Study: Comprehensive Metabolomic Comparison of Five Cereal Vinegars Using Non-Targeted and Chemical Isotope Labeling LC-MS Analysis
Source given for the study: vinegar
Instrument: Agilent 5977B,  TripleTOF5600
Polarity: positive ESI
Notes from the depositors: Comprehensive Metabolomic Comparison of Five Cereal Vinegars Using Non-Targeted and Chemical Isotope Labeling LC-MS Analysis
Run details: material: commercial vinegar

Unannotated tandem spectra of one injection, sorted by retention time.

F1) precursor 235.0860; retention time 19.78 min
m/z, rel. int.
235.086, 999
207.090, 337
206.084, 744
205.076, 614
180.905, 35
180.078, 60
179.064, 42
178.059, 70
177.057, 49
152.056, 64
151.054, 61
148.907, 32

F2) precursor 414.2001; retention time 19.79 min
m/z, rel. int.
414.199, 999
396.283, 125
315.140, 241
313.226, 37
136.042, 292
108.043, 217
80.045, 37
70.066, 17

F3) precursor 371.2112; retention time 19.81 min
m/z, rel. int.
371.208, 999
355.070, 289
353.197, 447
351.193, 78
335.187, 270
317.179, 47
305.187, 44
285.011, 38
281.050, 171
268.975, 61
267.000, 870
265.021, 127
250.966, 531
248.993, 148
222.936, 121
207.034, 70
206.996, 39
205.016, 58
178.965, 58
149.040, 45
147.068, 52
133.013, 35
129.059, 37
73.048, 294

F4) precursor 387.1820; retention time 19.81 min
m/z, rel. int.
387.183, 861
369.170, 999
367.184, 46
367.161, 342
351.160, 684
349.151, 195
333.164, 70
333.140, 61
329.123, 82
255.078, 45
241.058, 54
239.051, 49

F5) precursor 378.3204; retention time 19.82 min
m/z, rel. int.
353.207, 45
342.196, 336
340.220, 999
324.194, 87
308.073, 170
304.179, 211
244.077, 151
207.067, 139
200.090, 137
69.074, 80

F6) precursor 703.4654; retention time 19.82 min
m/z, rel. int.
703.474, 347
371.209, 999
357.225, 41
353.194, 74

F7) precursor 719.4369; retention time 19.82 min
m/z, rel. int.
719.443, 528
701.333, 98
675.243, 96
389.187, 121
387.192, 747
387.174, 999
386.181, 85
369.201, 47
369.172, 283
369.153, 83
301.154, 43

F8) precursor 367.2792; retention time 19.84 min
m/z, rel. int.
367.281, 875
349.197, 999
331.248, 71
323.221, 47
295.050, 45
273.108, 64
209.095, 56
195.091, 127
181.091, 52
174.996, 69

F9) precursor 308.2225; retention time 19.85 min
m/z, rel. int.
248.111, 999
174.882, 210
67.053, 130

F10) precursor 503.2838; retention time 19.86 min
m/z, rel. int.
443.290, 52
413.228, 149
386.172, 48
371.227, 265
371.208, 502
371.194, 265
362.170, 116
353.196, 999
335.188, 590
317.180, 215
311.137, 86
310.177, 43
299.064, 42
241.082, 57
237.077, 75
225.085, 257
221.084, 55
195.066, 154
109.062, 51

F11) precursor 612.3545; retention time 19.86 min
m/z, rel. int.
594.181, 156
579.085, 103
566.129, 152
480.146, 93
402.985, 171
402.964, 43
401.977, 86
400.986, 43
373.094, 82
371.102, 164
357.080, 165
357.064, 562
356.057, 80
355.102, 80
355.072, 999
331.227, 155
328.951, 232
295.225, 257
283.048, 147
281.041, 696
277.216, 71
268.995, 624
268.009, 105
267.011, 105
266.993, 248
265.030, 139
245.101, 134
223.083, 279
222.084, 195
221.077, 127
211.063, 96
155.112, 82
155.107, 124
149.062, 78
147.062, 200
73.051, 241

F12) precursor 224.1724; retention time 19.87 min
m/z, rel. int.
210.008, 57
209.008, 75
208.035, 999
207.033, 56
192.001, 861
191.004, 45
190.029, 144
165.988, 67
162.969, 116
133.924, 45
119.996, 150
96.942, 58
84.962, 90
75.030, 90
67.937, 48

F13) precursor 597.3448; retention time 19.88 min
m/z, rel. int.
597.345, 100
429.316, 113
333.271, 50
310.115, 479
297.254, 94
297.238, 656
280.234, 182
279.229, 999
261.218, 263
239.053, 336
211.068, 197
123.124, 90
95.084, 80

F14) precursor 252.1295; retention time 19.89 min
m/z, rel. int.
225.074, 91
223.111, 999
195.072, 340
195.062, 255
181.052, 164
167.044, 157
159.089, 230
132.992, 421
131.004, 209
123.018, 270
119.020, 199
110.976, 320
98.976, 212
84.965, 224
65.041, 49
56.968, 275
55.056, 90

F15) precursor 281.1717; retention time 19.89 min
m/z, rel. int.
281.174, 999
265.017, 163
248.992, 138
248.982, 118
233.121, 153
205.012, 215
193.897, 104
151.032, 399
150.029, 505
149.028, 214
118.995, 82
72.941, 32
69.076, 42

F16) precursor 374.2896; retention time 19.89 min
m/z, rel. int.
374.287, 378
358.067, 999
321.250, 140
303.233, 204
284.067, 132
284.053, 264
270.004, 675
268.989, 257
268.000, 960
264.111, 191
238.185, 362
238.174, 121
198.115, 165
167.067, 51
140.921, 46
115.039, 168
67.058, 64

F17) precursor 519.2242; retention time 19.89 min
m/z, rel. int.
519.222, 999
387.186, 879
387.161, 110
369.160, 376
352.152, 158
351.172, 122
349.158, 279
349.138, 70
333.151, 136
331.130, 102
287.076, 63
283.120, 94
281.053, 94
270.064, 92
248.993, 147
211.045, 54
149.005, 68
147.064, 45
95.088, 73

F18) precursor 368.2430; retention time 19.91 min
m/z, rel. int.
350.243, 999
302.211, 696
302.196, 464
255.061, 213
252.077, 318
178.082, 89
174.089, 88
120.078, 73
101.065, 268

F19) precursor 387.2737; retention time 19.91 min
m/z, rel. int.
370.292, 333
369.168, 999
367.162, 332
351.160, 244
169.037, 113
149.132, 159
147.114, 105
125.095, 48
123.115, 144
67.060, 266

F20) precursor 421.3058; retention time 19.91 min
m/z, rel. int.
421.300, 999
309.172, 123
121.099, 179
81.071, 105

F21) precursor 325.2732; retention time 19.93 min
m/z, rel. int.
145.074, 999
123.113, 920
121.068, 456
91.060, 396
69.072, 517
57.075, 313
55.059, 616

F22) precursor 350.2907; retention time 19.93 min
m/z, rel. int.
350.285, 999
314.267, 86
279.234, 385
278.240, 121
250.120, 154
193.076, 101
188.067, 67
121.063, 120
91.056, 23
77.039, 64
69.076, 40
67.061, 60

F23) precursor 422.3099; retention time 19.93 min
m/z, rel. int.
422.305, 339
386.184, 177
295.224, 77
277.215, 999
195.137, 251
171.097, 59
151.112, 184
149.020, 73
135.120, 70
97.100, 118
95.085, 146
83.091, 109
83.081, 55
67.056, 98
57.038, 68

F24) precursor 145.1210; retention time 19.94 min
m/z, rel. int.
62.983, 999
62.930, 134
60.987, 220
59.054, 86
56.966, 42
55.018, 459

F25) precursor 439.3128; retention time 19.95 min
m/z, rel. int.
421.323, 999
379.280, 542
379.236, 203
267.071, 114
198.099, 98
148.120, 169

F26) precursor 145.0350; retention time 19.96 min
m/z, rel. int.
104.008, 96
84.958, 115
71.052, 53
62.983, 999
62.927, 124
60.988, 73
53.039, 114

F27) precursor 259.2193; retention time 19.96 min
m/z, rel. int.
241.200, 145
241.090, 290
171.115, 245
147.113, 113
140.917, 999
131.082, 214
130.056, 320
129.072, 319
93.074, 180
72.942, 80
67.058, 306
57.075, 71
55.936, 105
55.062, 139

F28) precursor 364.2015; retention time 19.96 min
m/z, rel. int.
364.207, 999
278.161, 162
262.132, 29
235.117, 68
235.105, 197
234.106, 339
211.133, 77
206.081, 51
195.087, 111
193.077, 234
86.092, 16

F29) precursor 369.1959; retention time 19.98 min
m/z, rel. int.
369.193, 999
351.189, 123
333.174, 228
315.163, 25
315.145, 20
299.130, 30
299.107, 39
281.104, 410
263.090, 92
261.084, 18
255.091, 27
251.092, 27
247.140, 18
239.097, 18
237.117, 24
237.084, 116
225.082, 64
223.099, 121
221.088, 95
211.067, 41
209.085, 100
207.068, 33
195.068, 64
195.051, 20
181.059, 17
181.048, 19
167.038, 22
132.999, 23
110.975, 34
71.953, 18

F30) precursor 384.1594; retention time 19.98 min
m/z, rel. int.
384.155, 68
315.092, 117
315.076, 148
297.076, 999
286.083, 159
279.068, 578
267.079, 85
253.063, 44
253.048, 55
241.054, 211
240.084, 81
240.063, 108
235.030, 43
224.046, 94
223.047, 62
211.043, 81
195.043, 44
193.030, 97
146.989, 42
141.966, 58
134.987, 49
128.962, 63
126.951, 47

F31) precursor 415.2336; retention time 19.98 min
m/z, rel. int.
415.237, 87
369.193, 999
333.181, 54
333.166, 56
330.181, 52
312.168, 145
299.118, 57
281.105, 198
263.102, 55
256.180, 95
225.080, 48
223.098, 72
209.086, 48
189.101, 48

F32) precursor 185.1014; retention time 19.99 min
m/z, rel. int.
132.990, 200
110.976, 275
101.946, 175
98.960, 576
97.968, 544
91.054, 166
84.962, 53
83.083, 106
82.983, 53
81.067, 52
77.042, 152
71.954, 344
70.060, 485
66.987, 237
57.937, 811
56.968, 999
55.938, 173
55.060, 301
54.992, 215

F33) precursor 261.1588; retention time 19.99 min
m/z, rel. int.
243.155, 999
243.142, 671
231.109, 218
215.147, 500
213.093, 262
200.131, 203
199.121, 607
185.119, 146
185.106, 513
173.107, 94
169.080, 47
163.124, 733
161.109, 364
159.094, 136
159.080, 226
147.090, 174
145.092, 346
135.085, 125
131.068, 41
127.883, 162
121.083, 158
115.056, 154
98.977, 143
94.070, 278
91.053, 68
80.045, 128
77.037, 94
53.041, 78

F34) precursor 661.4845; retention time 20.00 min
m/z, rel. int.
353.220, 173
337.194, 56
331.247, 631
313.237, 580
295.226, 999
277.222, 286
277.209, 500
259.206, 111
259.199, 92
239.163, 59
231.219, 47
195.136, 118
193.124, 101
165.125, 59
161.131, 63
159.115, 68
149.139, 42
149.130, 107
147.114, 167
135.119, 62
119.085, 75

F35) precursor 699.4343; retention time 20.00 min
m/z, rel. int.
699.430, 497
369.194, 999
351.185, 42
333.167, 47
281.103, 105

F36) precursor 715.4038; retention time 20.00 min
m/z, rel. int.
715.396, 142
385.160, 999
384.154, 44
367.163, 68
349.144, 68
297.079, 140
279.076, 51

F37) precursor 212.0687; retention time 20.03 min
m/z, rel. int.
194.065, 336
184.078, 415
168.077, 78
166.065, 999
156.086, 263
154.066, 405
140.065, 107
140.052, 517
139.053, 618
134.888, 105
129.072, 239
128.064, 404
127.048, 136
98.059, 139
80.941, 54
80.051, 125
77.044, 132
65.044, 121
55.062, 45
55.022, 67

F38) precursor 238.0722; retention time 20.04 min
m/z, rel. int.
195.090, 244
193.057, 727
152.060, 430
151.041, 858
140.052, 825
92.055, 167
92.047, 259
65.039, 999
55.941, 391

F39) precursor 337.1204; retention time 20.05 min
m/z, rel. int.
319.239, 999
319.220, 624
285.077, 118
263.115, 113
214.055, 307
203.154, 398
188.041, 96
178.082, 280
178.074, 93
165.084, 180
159.007, 352
147.082, 394
145.100, 505
143.071, 84
137.066, 164
135.084, 325
120.086, 356
105.074, 72
91.055, 133

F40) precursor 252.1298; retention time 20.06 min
m/z, rel. int.
237.114, 543
223.099, 395
221.129, 525
221.091, 262
219.114, 131
209.087, 765
207.068, 508
181.059, 475
179.077, 236
175.046, 350
167.071, 799
167.036, 114
159.090, 334
136.895, 310
135.012, 102
133.029, 305
131.077, 404
119.019, 481
110.977, 372
110.967, 465
98.976, 878
97.971, 611
86.000, 82
81.006, 318
73.030, 792
71.952, 412
66.990, 433
57.072, 133
57.037, 367
56.969, 999
55.060, 262
